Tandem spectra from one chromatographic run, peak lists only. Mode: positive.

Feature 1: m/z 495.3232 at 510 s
(57.0354,10), (67.0563,7), (69.0720,7), (81.0723,11), (95.0883,11), (98.9871,100), (109.1045,6), (155.0150,95), (173.0260,26), (229.0543,17)

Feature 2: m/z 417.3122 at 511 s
(69.0719,13), (81.0723,17), (95.0883,15), (149.1002,21), (165.0959,100), (177.0960,12), (191.1129,11), (205.1286,12), (399.3011,30), (417.3105,20)

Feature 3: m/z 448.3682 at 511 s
(95.0883,7), (122.0764,8), (123.0841,6), (150.0719,23), (151.0799,100), (152.0876,8), (191.1120,20), (412.3447,12), (430.3566,68), (448.3684,11)

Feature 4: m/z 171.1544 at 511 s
(55.0561,25), (72.0465,100), (81.9487,3), (83.0880,24), (89.0736,82), (100.1151,4), (171.1543,78)

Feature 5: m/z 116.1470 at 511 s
(57.0718,1), (60.0462,2), (70.0672,3), (72.0829,3), (74.0986,50), (81.0723,2), (98.0993,13), (100.1148,3), (108.0839,1), (116.1469,100)

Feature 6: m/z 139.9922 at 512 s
(55.0311,13), (57.9367,11), (58.0671,100), (69.0720,14), (70.0672,19), (72.0829,9), (83.0629,43), (98.0869,8), (116.9754,34), (123.0946,7)

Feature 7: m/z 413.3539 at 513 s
(69.0721,21), (95.0883,20), (97.0677,19), (109.0679,15), (151.0798,100), (165.0960,54), (177.0960,18), (191.1124,33), (205.1283,40), (413.3481,53)

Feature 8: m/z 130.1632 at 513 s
(57.0718,11), (74.0257,1), (74.0986,13), (78.0009,5), (84.0833,2), (87.0066,26), (88.1147,43), (96.0123,2), (113.9669,5), (130.1630,100)

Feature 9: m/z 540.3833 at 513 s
(57.0354,10), (67.0565,10), (81.0723,25), (95.0883,17), (97.1044,9), (98.9872,92), (155.0152,100), (173.0264,23), (229.0540,23), (520.3402,8)

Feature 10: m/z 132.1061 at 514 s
(69.0720,7), (72.0829,3), (79.9988,2), (86.0990,100), (88.0069,14), (89.0045,12), (97.0124,6), (98.0103,3), (115.9678,3)

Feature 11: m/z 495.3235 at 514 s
(55.0561,6), (57.0355,7), (67.0563,10), (69.0721,6), (81.0723,16), (95.0882,11), (98.9871,100), (155.0150,89), (173.0260,24), (229.0537,19)

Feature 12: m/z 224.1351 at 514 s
(56.9441,22), (72.9394,17), (93.0728,48), (97.9717,25), (113.9671,100), (131.9781,17), (141.9628,54), (159.9740,65), (165.0594,32), (224.1349,68)

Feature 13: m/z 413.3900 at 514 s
(69.0720,12), (95.0886,15), (97.0678,13), (149.1006,100), (151.0799,64), (165.0960,49), (177.0957,17), (189.1331,88), (191.1127,23), (205.1285,40)

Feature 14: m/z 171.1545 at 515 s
(51.9256,2), (55.0561,18), (72.0466,100), (76.0710,3), (83.0879,27), (89.0736,87), (100.1151,3), (171.1542,85)

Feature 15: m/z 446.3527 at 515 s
(69.0719,8), (122.0764,11), (123.0840,11), (150.0723,19), (151.0798,100), (165.0962,25), (191.1122,21), (388.3087,9), (428.3412,30), (446.3508,24)

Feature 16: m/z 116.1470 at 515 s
(57.0717,1), (60.0464,1), (70.0674,4), (71.0877,2), (72.0829,3), (74.0986,52), (81.0723,2), (98.0993,15), (100.1151,2), (116.1469,100)

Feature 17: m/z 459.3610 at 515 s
(55.0561,9), (69.0720,16), (81.0722,15), (95.0883,10), (149.1004,9), (163.1161,9), (165.0959,100), (203.1123,9), (205.1275,13), (441.3463,15)

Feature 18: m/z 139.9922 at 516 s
(55.0310,16), (57.9366,11), (58.0671,100), (69.0721,10), (70.0672,18), (72.0831,6), (83.0629,41), (98.0866,5), (116.9754,33), (123.0951,8)

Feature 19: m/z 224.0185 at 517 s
(56.9441,20), (93.0727,54), (97.9717,28), (113.9671,100), (121.0682,20), (131.9785,21), (141.9629,66), (155.9794,17), (159.9738,53), (165.0596,30)

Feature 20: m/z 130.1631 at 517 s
(57.0718,10), (74.0257,2), (74.0986,11), (78.0010,2), (84.0834,2), (86.0991,1), (87.0067,15), (88.1147,40), (113.9670,3), (130.1630,100)

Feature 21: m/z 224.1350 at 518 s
(56.9441,18), (79.0566,20), (93.0726,58), (97.9717,24), (113.9671,100), (131.9780,19), (141.9629,49), (159.9739,56), (165.0595,30), (224.1348,69)

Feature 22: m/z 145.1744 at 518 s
(55.0561,2), (62.9311,40), (72.0828,3), (100.0788,4), (100.1150,38), (103.9587,6), (121.9698,100), (122.9735,2), (128.0746,1), (131.9656,2)

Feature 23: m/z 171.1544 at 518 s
(55.0562,24), (72.0465,94), (83.0880,37), (89.0735,89), (100.1151,12), (107.9438,4), (171.1542,100)

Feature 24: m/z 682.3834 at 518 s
(57.0718,35), (83.0516,35), (147.1212,32), (337.0334,35), (393.0967,18), (469.1302,9), (525.1968,14), (581.2599,42), (637.3237,100), (682.3796,15)

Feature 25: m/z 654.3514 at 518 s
(57.0718,40), (83.0516,43), (91.0569,8), (147.1211,36), (337.0332,36), (393.0976,18), (469.1308,9), (525.1956,16), (581.2595,50), (637.3237,100)

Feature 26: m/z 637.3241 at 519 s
(57.0718,55), (83.0515,47), (141.0741,11), (147.1212,39), (227.0537,8), (337.0334,44), (393.0971,13), (525.1967,21), (581.2601,100), (637.3245,55)

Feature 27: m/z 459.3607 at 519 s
(69.0720,14), (81.0723,10), (95.0884,11), (109.1046,8), (149.1006,14), (165.0959,100), (177.0962,10), (191.1119,8), (205.1285,14), (441.3494,21)

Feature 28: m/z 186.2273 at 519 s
(57.0719,10), (74.0987,6), (74.1024,1), (86.0988,2), (116.9552,2), (118.9708,4), (119.9786,5), (128.1476,3), (130.1628,16), (186.2272,100)

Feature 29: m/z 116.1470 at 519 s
(57.0719,1), (58.0670,1), (70.0671,3), (71.0878,1), (72.0829,3), (74.0986,45), (81.0723,3), (98.0993,14), (100.1149,2), (116.1469,100)

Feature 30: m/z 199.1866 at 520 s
(55.0560,7), (72.0465,11), (74.0985,100), (76.8725,4), (78.8719,4), (83.0880,8), (100.0788,27), (101.9597,5), (158.1588,8), (199.1864,31)

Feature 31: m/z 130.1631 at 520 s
(57.0718,9), (70.0673,1), (74.0985,10), (78.0010,3), (84.0834,1), (86.0991,1), (87.0067,18), (88.1147,40), (113.9672,3), (130.1629,100)

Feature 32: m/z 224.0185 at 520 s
(56.9441,20), (72.9393,18), (93.0726,41), (97.9717,28), (113.9671,100), (131.9781,20), (141.9629,43), (155.9800,17), (159.9738,48), (165.0595,29)

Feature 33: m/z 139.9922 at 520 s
(55.0309,8), (57.9368,7), (58.0671,100), (69.0721,14), (70.0673,16), (72.0830,5), (83.0630,28), (98.0867,5), (116.9756,21), (123.0952,6)

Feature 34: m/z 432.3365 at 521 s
(105.0731,38), (121.0683,17), (136.0560,20), (137.0638,51), (138.0715,24), (149.1007,19), (177.0961,51), (386.3279,12), (414.3244,54), (432.3357,100)

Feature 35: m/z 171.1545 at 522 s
(55.0561,24), (67.9980,3), (70.0803,3), (72.0465,100), (83.0879,27), (89.0736,93), (100.1151,8), (141.9559,4), (148.1285,3), (171.1543,98)

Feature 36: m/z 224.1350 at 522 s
(56.9441,27), (72.9393,20), (93.0727,50), (97.9717,29), (113.9671,100), (141.9630,54), (155.9792,21), (159.9740,56), (165.0594,31), (224.1348,68)

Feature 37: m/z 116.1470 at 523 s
(57.0719,1), (70.0673,3), (71.0875,1), (72.0829,3), (74.0986,45), (81.0723,2), (98.0742,1), (98.0993,16), (100.1151,2), (116.1469,100)

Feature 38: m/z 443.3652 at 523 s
(69.0721,15), (81.0724,35), (83.0879,9), (95.0883,32), (109.1043,13), (119.0887,9), (149.1007,14), (165.0958,100), (205.1285,12), (443.3639,27)

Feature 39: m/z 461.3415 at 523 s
(69.0721,10), (81.0723,24), (95.0884,17), (109.1045,13), (137.1003,10), (149.1005,11), (163.1166,10), (165.0960,100), (205.1287,8), (443.3693,17)

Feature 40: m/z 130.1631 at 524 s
(57.0718,9), (72.0829,1), (74.0257,1), (74.0986,12), (78.0011,4), (86.0993,1), (87.0066,20), (88.1147,42), (113.9668,4), (130.1630,100)

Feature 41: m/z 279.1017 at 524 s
(77.8927,2), (105.0476,2), (149.0279,25), (169.7937,2), (173.0566,5), (201.0521,25), (204.0500,3), (219.0633,33), (223.9628,2), (279.1016,100)

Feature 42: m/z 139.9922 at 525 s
(55.0310,12), (58.0671,100), (69.0720,12), (70.0674,15), (72.0831,9), (74.0985,6), (83.0628,39), (96.0833,5), (116.9755,19), (123.0954,8)

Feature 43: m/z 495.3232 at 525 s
(55.0561,6), (57.0354,10), (67.0564,7), (81.0723,16), (95.0884,10), (98.9872,100), (109.1045,7), (155.0149,91), (173.0268,19), (229.0543,15)

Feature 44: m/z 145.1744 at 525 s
(55.0561,2), (62.9311,40), (72.0829,3), (100.0785,3), (100.1151,41), (103.9586,5), (121.9698,100), (122.9734,2), (128.0746,2), (131.9660,2)

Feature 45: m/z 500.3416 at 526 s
(57.0718,6), (98.9871,16), (147.1833,6), (250.1671,6), (327.2979,12), (328.3022,14), (500.3409,100)

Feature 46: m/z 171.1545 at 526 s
(55.0561,21), (72.0465,100), (83.0880,25), (89.0736,86), (99.9502,3), (100.1150,11), (171.1542,84)

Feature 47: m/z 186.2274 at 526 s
(57.0718,10), (74.0986,6), (85.0667,1), (116.9549,1), (118.9712,3), (119.9790,3), (121.9697,2), (130.1631,16), (141.0472,1), (186.2272,100)

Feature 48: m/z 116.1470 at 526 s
(57.0718,2), (58.0669,1), (60.0463,2), (70.0673,3), (72.0830,4), (74.0986,47), (81.0723,2), (98.0993,18), (100.1151,3), (116.1469,100)

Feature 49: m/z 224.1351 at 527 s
(56.9441,18), (93.0727,40), (97.9717,22), (113.9671,100), (141.9628,57), (155.9791,22), (159.9739,62), (165.0594,26), (200.9784,16), (224.1347,49)

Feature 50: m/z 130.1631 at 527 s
(57.0719,10), (74.0987,11), (78.0012,4), (84.0834,1), (86.0990,1), (87.0067,16), (88.1147,38), (96.0124,1), (113.9672,3), (130.1630,100)

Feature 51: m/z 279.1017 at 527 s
(64.9165,2), (149.0278,27), (173.0566,6), (188.1009,2), (201.0521,33), (204.0499,3), (219.0631,35), (279.1015,100)

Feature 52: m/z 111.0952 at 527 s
(56.0513,1), (66.0128,1), (69.0466,2), (70.0673,23), (83.0629,1), (88.0068,2), (93.0476,3), (94.0676,1), (111.0950,100)

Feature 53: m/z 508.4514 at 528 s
(69.0721,16), (81.0723,7), (83.0880,9), (97.1042,6), (149.1006,6), (165.0960,100), (205.1283,9), (389.3166,9), (427.3692,85), (427.4269,5)

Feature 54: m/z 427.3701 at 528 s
(55.0561,12), (69.0720,39), (81.0723,8), (83.0879,14), (137.0999,8), (149.1005,10), (165.0959,100), (191.1127,8), (205.1281,9), (427.3692,15)

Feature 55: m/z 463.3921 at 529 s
(55.0562,10), (57.0718,8), (69.0719,28), (83.0879,10), (149.1004,10), (165.0959,100), (191.1124,8), (203.1121,7), (205.1284,12), (427.3690,40)

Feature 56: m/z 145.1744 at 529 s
(55.0561,3), (62.9311,39), (72.0829,3), (80.9419,2), (100.0787,4), (100.1151,36), (103.9585,5), (121.9698,100), (122.9732,2), (128.0742,1)

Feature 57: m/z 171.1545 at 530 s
(55.0562,17), (72.0466,97), (83.0879,24), (89.0736,83), (100.1151,13), (171.1543,100)

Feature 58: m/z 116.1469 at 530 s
(55.0562,1), (57.0717,2), (60.0464,1), (70.0672,4), (72.0829,3), (74.0986,47), (81.0723,2), (98.0993,19), (100.1151,2), (116.1469,100)

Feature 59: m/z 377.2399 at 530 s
(50.9171,3), (57.0719,100), (100.0786,12), (150.1758,4), (156.1430,70)

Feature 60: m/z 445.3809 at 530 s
(55.0562,12), (57.0719,8), (69.0720,31), (81.0723,8), (83.0880,14), (149.1006,12), (165.0960,100), (203.1128,8), (205.1284,14), (427.3694,31)

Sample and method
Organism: Mus musculus
Instrument: Q Exactive
Title: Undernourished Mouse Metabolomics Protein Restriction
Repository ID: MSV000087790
